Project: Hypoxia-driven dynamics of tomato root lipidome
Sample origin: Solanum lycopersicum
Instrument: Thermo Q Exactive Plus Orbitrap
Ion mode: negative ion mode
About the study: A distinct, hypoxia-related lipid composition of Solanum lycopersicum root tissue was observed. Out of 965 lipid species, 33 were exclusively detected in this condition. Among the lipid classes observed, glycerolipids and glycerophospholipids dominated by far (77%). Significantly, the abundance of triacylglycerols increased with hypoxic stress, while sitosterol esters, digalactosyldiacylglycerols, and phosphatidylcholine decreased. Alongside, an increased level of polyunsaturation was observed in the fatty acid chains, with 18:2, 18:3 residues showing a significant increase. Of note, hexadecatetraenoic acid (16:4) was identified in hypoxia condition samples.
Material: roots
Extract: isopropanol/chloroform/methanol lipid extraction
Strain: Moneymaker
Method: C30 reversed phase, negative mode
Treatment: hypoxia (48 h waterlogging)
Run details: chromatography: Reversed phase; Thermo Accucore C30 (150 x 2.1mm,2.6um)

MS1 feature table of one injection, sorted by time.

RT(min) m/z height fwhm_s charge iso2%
0.09 116.9691 7.7e4 9 - -
0.11 144.9283 1.3e5 49 - -
0.19 417.8760 3.5e5 22 - -
0.23 113.0231 1.1e5 7 - -
0.28 115.9607 1.0e5 23 - -
0.30 117.9178 4.6e5 18 - -
0.30 115.9158 9.9e4 9 - -
0.31 144.8655 8.2e4 14 - -
0.31 116.8861 5.7e4 13 - -
0.33 261.9142 1.5e5 5 - -
0.33 260.9164 7.3e4 6 - -
0.33 416.8830 5.3e4 8 - -
0.36 112.9801 5.5e4 16 - -
0.40 170.8324 6.3e4 19 - -
0.46 113.0231 1.1e5 16 - -
0.46 144.9164 8.8e4 34 - -
0.46 144.9796 7.7e4 29 - -
0.50 160.9345 1.6e5 42 - -
0.53 106.0396 7.0e4 8 - -
0.53 112.9803 4.9e4 12 - -
0.56 117.9177 4.2e5 5 - -
0.58 197.8073 1.2e5 4 - -
0.59 117.9350 4.6e5 9 - -
0.59 116.8863 5.3e4 19 - -
0.65 115.9153 1.2e5 19 - -
0.65 222.8778 7.7e4 23 - -
0.65 116.9236 6.3e4 7 - -
0.67 115.8790 1.0e5 19 - -
0.67 144.8657 7.5e4 15 - -
0.68 112.9977 8.4e4 13 - -
0.71 343.8523 6.5e4 13 - -
0.74 152.9774 5.8e4 16 - -
0.76 115.9159 9.2e4 8 - -
0.76 116.9237 6.9e4 7 - -
0.77 146.9223 3.3e5 14 1 59
0.77 342.8551 2.1e5 16 - -
0.77 341.8573 1.9e5 17 - -
0.77 151.9878 1.1e5 13 - -
0.79 340.8596 8.3e4 18 - -
0.79 116.0340 8.2e4 34 - -
